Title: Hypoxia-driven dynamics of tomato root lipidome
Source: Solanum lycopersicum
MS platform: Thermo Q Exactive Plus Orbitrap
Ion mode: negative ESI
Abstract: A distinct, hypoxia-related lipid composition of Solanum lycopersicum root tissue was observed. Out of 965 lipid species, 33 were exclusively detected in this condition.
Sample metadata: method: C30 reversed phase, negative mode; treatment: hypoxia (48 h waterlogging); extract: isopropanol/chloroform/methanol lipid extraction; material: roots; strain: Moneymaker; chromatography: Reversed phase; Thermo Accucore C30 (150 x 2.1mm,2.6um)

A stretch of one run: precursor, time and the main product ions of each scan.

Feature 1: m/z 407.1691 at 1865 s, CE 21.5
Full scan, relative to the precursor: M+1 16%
60.9249 : 24
68.9943 : 62
71.0143 : 111
91.0582 : 23
112.9842 : 999
306.2884 : 26
351.0506 : 26

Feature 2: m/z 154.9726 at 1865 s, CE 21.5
58.9899 : 88
60.9856 : 290
68.9943 : 183
69.9585 : 81
111.0436 : 31
112.9842 : 999

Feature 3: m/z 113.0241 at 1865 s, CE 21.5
59.0487 : 21
68.9943 : 999

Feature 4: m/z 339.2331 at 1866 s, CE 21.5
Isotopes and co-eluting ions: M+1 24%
163.1116 : 39
339.2330 : 999

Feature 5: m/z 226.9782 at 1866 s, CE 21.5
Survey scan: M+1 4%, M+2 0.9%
68.9942 : 76
112.9842 : 999

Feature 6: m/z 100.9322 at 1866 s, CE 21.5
57.0329 : 28
100.9321 : 999

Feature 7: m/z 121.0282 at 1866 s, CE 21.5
70.4583 : 146
84.2002 : 21
85.3213 : 23
119.4228 : 29
121.0282 : 999

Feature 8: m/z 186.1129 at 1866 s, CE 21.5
68.9353 : 102
68.9395 : 511
99.9242 : 43
112.9843 : 42
125.0959 : 562
142.1229 : 25
142.8970 : 134
148.8647 : 45
158.8923 : 197
186.1127 : 999

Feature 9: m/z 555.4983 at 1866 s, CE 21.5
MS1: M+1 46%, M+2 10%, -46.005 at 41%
50.0718 : 11
70.0105 : 13
91.0203 : 29
189.1281 : 17
425.2881 : 15
463.4487 : 37
472.2705 : 16
555.4979 : 999

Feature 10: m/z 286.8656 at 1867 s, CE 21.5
61.0618 : 29
112.9842 : 165
143.1436 : 39
160.8884 : 102
161.9209 : 32
170.9432 : 38
254.8753 : 999
254.9016 : 44
286.8668 : 35

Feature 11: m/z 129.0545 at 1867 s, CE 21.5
61.9867 : 310
71.0825 : 285
71.0878 : 542
71.0911 : 349
85.0279 : 999
129.0543 : 290

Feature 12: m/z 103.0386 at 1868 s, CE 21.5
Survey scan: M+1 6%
57.0331 : 999
59.0124 : 53
59.0486 : 199
61.9867 : 76
103.0386 : 290

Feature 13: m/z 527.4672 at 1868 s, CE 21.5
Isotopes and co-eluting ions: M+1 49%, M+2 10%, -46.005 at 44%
53.0082 : 13
90.9331 : 13
91.0205 : 29
109.0398 : 12
112.9843 : 25
115.9189 : 22
197.9226 : 15
199.8508 : 29
212.9100 : 85
215.9342 : 29
241.9135 : 88
271.2605 : 14
325.8459 : 21
340.1512 : 12
435.4211 : 39
439.0525 : 13
527.4664 : 999

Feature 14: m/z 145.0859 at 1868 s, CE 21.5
55.0543 : 25
71.0821 : 49
71.0874 : 86
71.0909 : 59
83.0487 : 234
99.0801 : 109
99.9242 : 48
100.9322 : 340
101.0593 : 209
101.9324 : 54
109.0198 : 26
115.9193 : 999
116.9193 : 112
116.9269 : 60
145.0859 : 177

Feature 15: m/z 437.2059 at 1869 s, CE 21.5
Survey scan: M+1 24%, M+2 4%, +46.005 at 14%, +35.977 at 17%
68.9942 : 90
112.9842 : 999

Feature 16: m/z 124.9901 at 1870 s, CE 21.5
96.9586 : 999
97.0282 : 128
124.9899 : 951

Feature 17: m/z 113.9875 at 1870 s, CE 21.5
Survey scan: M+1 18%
57.0331 : 35
59.0486 : 42
68.9942 : 999
69.9976 : 847
113.9878 : 157

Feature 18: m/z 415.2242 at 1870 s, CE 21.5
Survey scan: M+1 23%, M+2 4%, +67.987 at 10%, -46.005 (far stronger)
81.8958 : 443
112.9842 : 999
204.0238 : 551
233.1656 : 581
278.8102 : 517

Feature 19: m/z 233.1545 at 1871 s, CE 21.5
100.9244 : 14
101.9317 : 12
112.9842 : 107
116.9194 : 16
137.0032 : 27
138.9988 : 319
141.9167 : 12
144.9506 : 23
157.8838 : 31
158.8927 : 33
158.9305 : 11
158.9732 : 13
159.8926 : 34
176.9419 : 13
187.9374 : 13
188.9418 : 88
200.8657 : 53
200.9394 : 149
201.8645 : 42
201.9400 : 133
210.1494 : 12
233.1553 : 999

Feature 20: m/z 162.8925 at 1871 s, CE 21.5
91.0209 : 45
118.9915 : 52
119.0491 : 69
162.8926 : 999

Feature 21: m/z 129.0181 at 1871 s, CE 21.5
61.9867 : 300
85.0280 : 999
101.0224 : 279
127.0333 : 211
129.0181 : 643

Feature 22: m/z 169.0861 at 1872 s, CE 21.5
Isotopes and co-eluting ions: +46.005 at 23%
71.0836 : 166
71.0884 : 160
71.0917 : 119
97.0644 : 125
123.0807 : 73
125.0595 : 193
125.0959 : 999
134.8636 : 88
134.8929 : 81
169.0860 : 531

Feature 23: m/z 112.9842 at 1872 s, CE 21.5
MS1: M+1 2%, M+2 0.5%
59.0487 : 22
68.9942 : 999
112.9843 : 99

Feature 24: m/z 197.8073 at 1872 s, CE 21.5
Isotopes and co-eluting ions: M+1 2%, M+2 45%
61.9867 : 7
101.9794 : 9
103.9751 : 44
112.9842 : 29
160.8411 : 94
162.8381 : 243
197.8073 : 999

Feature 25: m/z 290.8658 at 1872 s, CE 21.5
164.8880 : 84
258.8758 : 999
290.8659 : 30

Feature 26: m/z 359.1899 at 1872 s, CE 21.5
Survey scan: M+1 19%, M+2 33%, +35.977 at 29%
70.8789 : 784
94.8816 : 198
112.9843 : 496
198.9182 : 238
233.1656 : 999
250.9899 : 216
263.8175 : 224
294.8170 : 231
295.1830 : 440
296.2575 : 226

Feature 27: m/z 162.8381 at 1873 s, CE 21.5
76.1117 : 17
91.0208 : 28
118.9913 : 106
119.0492 : 52
162.8382 : 999

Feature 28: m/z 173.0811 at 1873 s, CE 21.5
59.0123 : 73
76.9572 : 64
78.9532 : 86
111.0802 : 429
112.9841 : 142
127.1113 : 56
129.0905 : 51
129.8783 : 49
130.0456 : 27
133.1087 : 28
155.8855 : 33
156.8941 : 28
173.0812 : 999

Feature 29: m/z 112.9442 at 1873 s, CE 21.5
59.0488 : 23
68.9942 : 999

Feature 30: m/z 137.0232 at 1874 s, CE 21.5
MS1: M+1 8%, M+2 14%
87.8878 : 48
93.0331 : 999
108.0201 : 122
137.0233 : 887

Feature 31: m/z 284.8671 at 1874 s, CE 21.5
112.9843 : 60
158.8894 : 70
252.8771 : 999

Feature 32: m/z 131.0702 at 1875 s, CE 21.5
71.0702 : 727
85.0643 : 578
87.0436 : 999
99.9241 : 330
113.9248 : 502
131.0699 : 904

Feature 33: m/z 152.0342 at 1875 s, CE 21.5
59.0098 : 20
63.9530 : 24
80.1157 : 23
109.0275 : 32
122.0361 : 62
152.0343 : 999

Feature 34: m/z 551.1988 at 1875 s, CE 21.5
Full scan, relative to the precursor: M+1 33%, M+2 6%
68.9942 : 117
70.0966 : 30
112.9842 : 999

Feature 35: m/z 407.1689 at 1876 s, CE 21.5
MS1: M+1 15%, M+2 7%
68.9940 : 36
71.0154 : 107
91.0578 : 25
112.9843 : 999
119.9837 : 23
161.1908 : 26
170.1050 : 29
299.1670 : 31
309.2683 : 25

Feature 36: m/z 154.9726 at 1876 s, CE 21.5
58.9900 : 118
60.9856 : 294
68.9942 : 200
101.0371 : 20
112.9842 : 999

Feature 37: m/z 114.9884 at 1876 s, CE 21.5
68.9943 : 999
70.0860 : 303
71.0124 : 89
97.9300 : 67
99.9243 : 375
114.9885 : 138

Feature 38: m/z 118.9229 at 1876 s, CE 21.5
57.0331 : 27
61.9867 : 52
68.9985 : 24
69.0786 : 169
69.0829 : 363
100.9243 : 48
108.8467 : 26
118.9229 : 999

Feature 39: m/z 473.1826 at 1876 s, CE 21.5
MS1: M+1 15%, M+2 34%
62.9207 : 49
68.9943 : 48
94.9094 : 40
112.9843 : 999
168.9402 : 43
285.9695 : 47

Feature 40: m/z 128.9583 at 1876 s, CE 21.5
71.0837 : 686
71.0883 : 578
71.0917 : 412
85.0279 : 999
101.0226 : 333
114.0692 : 200

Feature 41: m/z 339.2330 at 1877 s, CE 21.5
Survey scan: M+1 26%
163.1115 : 42
339.2329 : 999

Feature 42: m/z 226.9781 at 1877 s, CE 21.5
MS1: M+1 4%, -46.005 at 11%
68.9942 : 81
112.9842 : 999

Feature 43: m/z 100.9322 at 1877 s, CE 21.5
54.9245 : 22
74.8855 : 20
100.9321 : 999

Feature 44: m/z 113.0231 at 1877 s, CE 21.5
68.9942 : 999

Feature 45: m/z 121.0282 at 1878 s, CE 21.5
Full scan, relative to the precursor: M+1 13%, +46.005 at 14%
50.9025 : 26
94.0282 : 60
116.0410 : 24
121.0282 : 999

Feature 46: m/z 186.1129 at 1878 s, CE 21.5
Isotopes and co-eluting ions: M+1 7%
59.0121 : 22
99.9244 : 39
112.9841 : 52
125.0594 : 29
125.0959 : 550
132.9702 : 23
142.8966 : 134
146.1812 : 23
158.8920 : 206
186.1127 : 999

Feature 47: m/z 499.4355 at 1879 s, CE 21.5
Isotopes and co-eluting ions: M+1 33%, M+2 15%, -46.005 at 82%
57.9048 : 15
61.9868 : 22
91.0204 : 21
112.9842 : 85
192.8212 : 18
407.3906 : 31
499.4354 : 999

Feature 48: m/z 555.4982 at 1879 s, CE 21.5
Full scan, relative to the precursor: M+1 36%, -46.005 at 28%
55.9813 : 14
91.0207 : 35
93.0166 : 29
133.0679 : 18
185.1209 : 14
401.9980 : 14
409.2030 : 13
463.4535 : 42
536.6573 : 16
555.4982 : 999

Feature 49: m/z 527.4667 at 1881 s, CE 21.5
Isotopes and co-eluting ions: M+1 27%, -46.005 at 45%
91.0204 : 28
112.9840 : 40
115.9193 : 12
199.8500 : 21
212.9108 : 61
215.9345 : 18
241.9131 : 86
435.4203 : 27
527.4664 : 999

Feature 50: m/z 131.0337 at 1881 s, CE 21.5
55.9636 : 137
85.0642 : 426
87.0436 : 999
113.9241 : 272
131.0337 : 532

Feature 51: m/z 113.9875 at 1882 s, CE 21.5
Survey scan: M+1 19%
57.0330 : 37
59.0488 : 79
68.9942 : 999
69.9976 : 858
97.9300 : 29
113.9877 : 166

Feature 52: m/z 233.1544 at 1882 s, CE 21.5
68.9944 : 10
99.9249 : 11
100.9248 : 20
112.9841 : 96
137.0026 : 17
138.9987 : 281
140.9594 : 10
145.9227 : 13
148.0515 : 11
157.8843 : 37
158.8833 : 16
159.8925 : 63
176.9411 : 17
188.9418 : 78
200.8658 : 50
200.9392 : 105
201.8642 : 33
201.9401 : 119
233.1517 : 999

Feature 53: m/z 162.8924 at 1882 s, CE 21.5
91.0209 : 40
118.9913 : 99
119.0490 : 54
159.8168 : 18
162.8926 : 999

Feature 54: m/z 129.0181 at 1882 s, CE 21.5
85.0279 : 999
108.8587 : 195
129.0179 : 457

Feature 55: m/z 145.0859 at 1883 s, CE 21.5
70.9078 : 82
70.9120 : 71
83.0487 : 235
99.0802 : 135
99.9243 : 69
100.9323 : 313
101.0594 : 252
101.9323 : 51
102.0334 : 28
115.9193 : 999
116.9197 : 87
116.9273 : 44
145.0860 : 211

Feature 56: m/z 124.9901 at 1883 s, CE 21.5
66.9275 : 87
71.0827 : 196
71.0878 : 250
71.0911 : 220
75.9250 : 86
96.9586 : 999
124.9899 : 804

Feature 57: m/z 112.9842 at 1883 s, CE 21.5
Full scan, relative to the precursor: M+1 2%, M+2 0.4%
68.9942 : 999
112.9842 : 97

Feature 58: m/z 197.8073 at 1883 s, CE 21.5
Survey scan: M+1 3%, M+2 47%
61.9868 : 11
101.9795 : 9
103.9751 : 49
112.9843 : 34
160.8411 : 102
162.8381 : 253
197.8073 : 999

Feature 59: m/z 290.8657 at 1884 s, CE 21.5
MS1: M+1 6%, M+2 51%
164.8876 : 107
258.8757 : 999
258.9041 : 22
290.8659 : 26

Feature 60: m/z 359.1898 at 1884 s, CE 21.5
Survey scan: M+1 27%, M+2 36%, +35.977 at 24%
79.0014 : 157
95.0124 : 180
112.9843 : 497
114.8646 : 159
123.0877 : 168
199.7705 : 160
208.9016 : 180
233.1658 : 999
241.8113 : 206
295.1817 : 450
302.2434 : 217

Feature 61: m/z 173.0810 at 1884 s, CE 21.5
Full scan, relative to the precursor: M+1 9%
57.0329 : 68
59.0123 : 74
76.9576 : 59
78.9531 : 76
99.0337 : 30
106.9882 : 34
111.0801 : 496
112.9841 : 144
127.1114 : 57
127.9202 : 29
128.8785 : 36
129.0542 : 48
129.0908 : 90
155.0700 : 42
155.8847 : 36
156.8938 : 41
173.0810 : 999

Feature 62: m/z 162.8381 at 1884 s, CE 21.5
71.0121 : 27
91.0206 : 24
105.1095 : 21
112.0659 : 19
118.9913 : 85
119.0489 : 78
162.8382 : 999

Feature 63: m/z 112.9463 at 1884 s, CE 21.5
59.0487 : 20
68.9942 : 999
